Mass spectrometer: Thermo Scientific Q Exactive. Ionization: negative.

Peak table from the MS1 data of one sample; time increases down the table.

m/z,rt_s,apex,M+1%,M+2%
142.966,942,5.3e4,-,-
141.124,942,5.1e4,-,-
389.290,942,4.9e4,-,-
140.999,943,3.8e5,-,-
196.994,943,3.4e5,-,-
329.987,943,2.3e5,-,-
434.948,943,1.8e5,-,-
183.069,943,8.3e4,-,-
344.958,943,7.1e4,-,-
149.944,943,5.8e4,-,-
313.171,943,5.5e4,-,-
248.996,943,4.7e4,-,-
140.999,944,1.9e5,-,-
141.041,944,1.8e5,-,-
147.946,944,1.5e5,-,-
200.023,944,5.9e4,-,-
103.956,944,5.6e4,-,-
166.993,944,4.9e4,-,-
257.015,944,4.5e4,-,-
197.994,944,4.4e4,-,-
116.934,944,3.1e5,-,-
235.953,944,1.5e5,-,-
232.979,944,1.1e5,-,-
141.051,944,7.5e4,-,-
113.024,944,4.5e4,-,-
83.025,945,4.5e5,-,-
172.957,945,4.3e5,-,-
224.165,945,4.2e5,-,-
154.947,945,2.0e5,-,-
85.999,945,1.5e5,-,-
148.970,945,1.2e5,-,-
162.939,945,8.1e4,-,-
141.038,945,8.0e4,-,-
355.977,945,6.9e4,-,-
103.022,945,6.0e4,-,-
101.010,945,5.8e4,-,-
320.047,945,5.3e4,-,-
173.957,945,5.1e4,-,-
248.072,945,4.7e4,-,-
176.983,945,4.3e5,-,-
260.998,945,2.5e5,-,-
278.000,945,2.2e5,-,-
258.986,945,1.4e5,-,-
313.930,945,1.2e5,-,-
104.035,945,1.2e5,-,-
147.962,945,7.3e4,-,-
77.015,945,4.4e4,-,-
352.945,946,2.1e5,-,-
141.037,946,1.7e5,-,-
180.932,946,9.1e4,-,-
181.087,946,8.1e4,-,-
119.947,946,7.2e4,-,-
130.060,946,5.6e4,-,-
556.943,946,4.9e4,-,-
126.951,946,4.9e4,-,-
101.981,946,3.3e5,-,-
135.971,946,9.0e4,-,-
239.039,946,8.7e4,-,-
132.923,946,8.4e4,-,-
262.955,946,6.3e4,-,-
82.003,946,6.1e4,-,-
352.006,946,5.3e4,-,-
73.029,947,3.9e5,-,-
117.928,948,3.1e5,8,-
236.952,948,2.8e5,-,-
223.125,948,1.8e5,-,-
140.999,948,1.2e5,-,-
104.035,948,1.2e5,-,-
76.970,948,1.2e5,-,-
293.999,948,5.8e4,-,-
140.910,948,4.3e4,-,-
99.926,948,2.0e5,-,-
160.935,948,1.6e5,-,-
115.920,948,1.4e5,-,-
140.992,948,1.3e5,-,-
118.927,948,8.6e4,-,-
283.264,948,7.7e4,-,-
255.233,949,1.7e5,-,-
96.976,949,1.4e5,-,-
114.934,949,1.3e5,-,-
141.966,949,1.2e5,-,-
141.042,949,1.0e5,-,-
159.939,949,8.8e4,-,-
181.087,949,4.9e4,-,-
237.952,949,4.7e4,-,-
156.944,949,4.6e4,-,-
136.052,949,4.6e4,-,-
270.942,949,1.7e5,-,-
77.015,950,4.7e4,-,-
117.075,951,5.2e4,-,-
283.028,952,9.2e4,-,-
77.015,952,4.5e4,-,-
100.985,953,1.3e5,-,-
162.960,953,9.8e4,-,-
188.939,953,8.2e4,-,-
299.006,953,1.2e5,-,-
127.897,953,1.1e5,-,-
98.975,953,6.9e4,-,-
130.060,953,4.8e4,-,-
85.999,954,2.1e5,-,-
540.912,954,6.1e4,-,-
458.909,954,5.8e4,-,-
125.900,954,2.6e5,-,-
141.036,954,1.2e5,-,-
186.103,954,9.3e4,-,-
140.992,955,9.1e4,-,-
141.000,955,6.9e4,-,-
144.975,956,8.9e4,-,-
222.912,956,6.6e4,-,-
131.035,956,5.5e4,-,-
116.934,957,4.0e5,-,-
125.899,957,2.0e5,-,-
126.859,957,4.4e4,-,-
310.935,959,1.0e5,-,-
392.938,959,5.5e4,-,-
141.966,959,4.9e4,-,-
228.931,959,8.3e4,-,-
188.905,959,6.5e4,-,-
376.906,959,6.3e4,-,-
130.060,959,4.8e4,-,-
143.991,960,3.1e5,-,-
98.975,961,4.7e4,-,-
77.015,963,5.2e4,-,-
146.909,964,5.4e4,-,-
145.970,965,7.5e4,-,-
294.903,967,6.0e4,-,-
211.882,967,5.7e4,-,-
400.867,967,5.1e4,-,-
334.896,967,4.3e4,-,-
215.837,968,1.4e5,-,-
140.965,968,1.2e5,-,-
146.908,968,6.4e4,-,-
155.065,968,5.2e4,-,-
217.836,968,6.4e4,-,-
147.022,970,5.7e4,-,-
155.065,970,4.6e4,-,-
96.960,971,8.3e4,-,-
101.981,972,1.2e5,-,-
147.023,973,5.6e4,-,-
155.065,974,5.6e4,-,-
135.895,974,5.4e4,-,-
241.012,976,5.4e4,-,-
136.892,977,1.6e5,-,-
195.905,977,1.0e5,12,-
146.909,977,5.0e4,-,-
365.051,977,9.7e4,-,-
272.883,978,7.0e4,-,-
155.065,978,6.5e4,-,-
98.972,980,1.4e5,-,-
270.003,983,3.8e5,-,-
140.964,984,3.7e5,5,-
271.998,984,1.3e5,-,-
141.070,985,2.2e5,-,-
155.065,985,7.1e4,-,-
77.015,988,6.1e4,-,-
239.039,989,1.8e5,-,-
155.065,989,7.8e4,-,-
140.963,995,2.7e5,-,-
141.070,999,2.6e5,-,-
147.022,999,4.7e4,-,-
140.963,1004,2.2e5,-,-
156.998,1004,8.6e4,-,-
155.065,1005,6.2e4,-,-
147.023,1005,4.9e4,-,-
272.883,1007,5.3e4,-,-
141.070,1008,2.3e5,-,-
147.022,1009,5.7e4,-,-
140.964,1009,2.1e5,-,-
140.963,1012,2.0e5,-,-
146.908,1013,5.8e4,-,-
140.963,1017,1.8e5,-,-
148.970,1020,6.1e4,-,-
146.909,1020,5.8e4,-,-
155.065,1022,6.7e4,-,-
140.963,1022,1.8e5,-,-
76.970,1024,1.5e5,-,-
140.964,1025,1.5e5,-,-
211.882,1026,4.9e4,-,-
141.070,1027,1.6e5,-,-
147.023,1027,5.8e4,-,-
140.964,1028,1.4e5,-,-
146.909,1034,4.8e4,-,-
140.963,1036,1.4e5,-,-
147.023,1037,5.2e4,-,-
155.065,1038,6.4e4,-,-
313.931,1040,1.8e5,-,-
147.022,1041,5.2e4,-,-
147.022,1043,5.2e4,-,-
140.964,1045,1.3e5,-,-
141.070,1049,1.2e5,-,-
155.065,1049,6.8e4,-,-
173.032,1049,4.6e4,-,-
173.176,1051,9.5e4,-,-
255.107,1052,3.2e5,-,-
173.031,1052,1.1e5,-,-
131.035,1052,6.7e4,-,-
154.940,1052,4.5e4,-,-
239.039,1053,1.6e5,7,-
258.082,1054,1.1e5,-,-
140.964,1054,1.2e5,-,-
156.998,1054,1.2e5,-,-
195.086,1054,8.9e4,-,-
141.070,1056,1.2e5,-,-
369.198,1056,6.7e4,-,-
147.022,1056,4.4e4,-,-
174.101,1057,1.3e5,-,-
156.077,1057,2.4e5,-,-
196.994,1057,2.4e5,-,-
76.970,1057,1.8e5,-,-
93.046,1059,4.5e4,-,-
347.216,1059,6.0e4,-,-
185.090,1060,6.1e4,-,-
230.075,1061,1.9e5,-,-
141.071,1061,1.1e5,-,-
236.100,1061,6.5e4,-,-
248.072,1061,5.9e4,-,-
178.059,1061,5.3e4,-,-
175.108,1061,4.7e4,-,-
147.022,1061,4.3e4,-,-
227.101,1061,4.1e5,-,-
173.032,1061,1.1e5,-,-
319.063,1061,7.6e4,-,-
155.065,1062,1.0e5,-,-
341.191,1062,8.8e4,-,-
146.095,1062,1.4e5,-,-
141.070,1062,1.1e5,-,-
217.057,1063,1.2e5,-,-
241.086,1063,1.1e5,-,-
145.042,1064,2.3e5,7,-
104.035,1064,5.2e4,-,-
154.940,1064,4.3e4,-,-
145.042,1065,2.2e5,-,-
173.032,1065,9.8e4,-,-
131.035,1065,5.8e4,-,-
141.070,1067,1.0e5,-,-
293.063,1068,7.1e4,-,-
398.123,1068,5.0e4,-,-
320.047,1069,1.5e5,-,-
173.031,1069,9.4e4,-,-
313.185,1070,4.4e4,-,-
271.081,1071,5.7e4,-,-
145.154,1073,1.9e5,-,-
145.154,1076,1.6e5,-,-
141.071,1077,8.4e4,-,-
173.032,1077,8.2e4,-,-
145.043,1078,1.3e5,-,-
140.964,1081,8.8e4,-,-
265.057,1084,9.1e4,-,-
145.042,1086,1.1e5,-,-
140.963,1086,8.6e4,-,-
145.154,1086,8.1e4,-,-
141.071,1086,7.3e4,-,-
155.065,1088,4.5e4,-,-
97.000,1095,5.8e4,-,-
145.154,1097,7.3e4,-,-
187.128,1097,6.6e4,-,-
145.043,1097,6.2e4,11,-
355.978,1098,7.3e4,-,-
145.042,1100,7.8e4,-,-
140.964,1100,7.6e4,-,-
141.069,1101,4.9e4,-,-
141.070,1104,7.4e4,-,-
97.000,1104,6.7e4,-,-
141.071,1108,6.1e4,-,-
145.042,1108,5.8e4,-,-
145.154,1108,5.0e4,-,-
76.970,1110,1.4e5,-,-
96.939,1110,7.7e4,-,-
97.000,1112,6.3e4,-,-
141.070,1113,6.7e4,-,-
145.153,1113,5.3e4,-,-
97.000,1116,9.3e4,-,-
141.070,1116,6.7e4,-,-
96.939,1118,7.1e4,-,-
214.131,1120,5.9e4,-,-
141.070,1125,6.0e4,-,-
96.939,1135,9.3e4,-,-
